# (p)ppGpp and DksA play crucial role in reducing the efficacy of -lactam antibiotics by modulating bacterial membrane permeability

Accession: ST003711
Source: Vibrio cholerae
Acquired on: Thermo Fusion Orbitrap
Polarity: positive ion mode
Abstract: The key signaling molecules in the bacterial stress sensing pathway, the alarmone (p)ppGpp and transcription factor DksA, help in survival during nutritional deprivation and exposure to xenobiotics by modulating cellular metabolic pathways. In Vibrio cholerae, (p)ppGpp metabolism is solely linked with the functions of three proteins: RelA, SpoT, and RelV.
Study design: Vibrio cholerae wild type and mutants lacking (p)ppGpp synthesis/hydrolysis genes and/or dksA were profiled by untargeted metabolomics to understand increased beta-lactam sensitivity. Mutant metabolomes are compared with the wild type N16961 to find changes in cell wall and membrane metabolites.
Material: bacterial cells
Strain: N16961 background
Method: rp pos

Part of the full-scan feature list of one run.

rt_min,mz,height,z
12.12,152.9472,6.8e3,-
12.12,449.3604,5.5e3,-
12.12,137.0767,5.3e3,-
12.12,186.1182,5.1e3,-
12.12,277.2139,4.7e3,-
12.15,134.0355,3.6e4,-
12.15,125.9863,3.5e4,-
12.15,313.2140,2.1e4,-
12.15,113.0190,1.8e4,-
12.15,205.0119,1.5e4,-
12.15,299.1983,1.4e4,-
12.15,159.9823,1.3e4,-
12.15,256.0792,1.2e4,-
12.15,237.1823,9.4e3,-
12.15,271.0328,9.0e3,-
12.15,252.9612,7.9e3,-
12.15,319.1418,7.0e3,-
12.15,224.9663,6.7e3,-
12.15,181.0496,6.1e3,-
12.15,187.0014,5.4e3,-
12.18,184.0581,4.3e4,-
12.18,310.2070,1.7e4,-
12.18,80.9480,1.2e4,-
12.18,325.1777,1.0e4,-
12.18,131.0017,7.5e3,-
12.18,371.1743,6.9e3,-
12.18,192.0085,6.7e3,-
12.18,81.0530,6.1e3,-
12.18,133.9596,5.7e3,-
12.21,437.1937,1.0e4,-
12.21,394.3471,6.3e3,-
12.21,225.1472,5.7e3,-
12.21,163.0278,5.2e3,-
12.27,175.9885,6.9e3,-
12.30,213.0006,1.3e4,-
12.30,137.0962,6.5e3,-
12.30,295.2245,5.7e3,-
12.30,164.1363,5.4e3,-
12.30,144.1020,5.2e3,-
12.33,136.9896,2.1e4,-
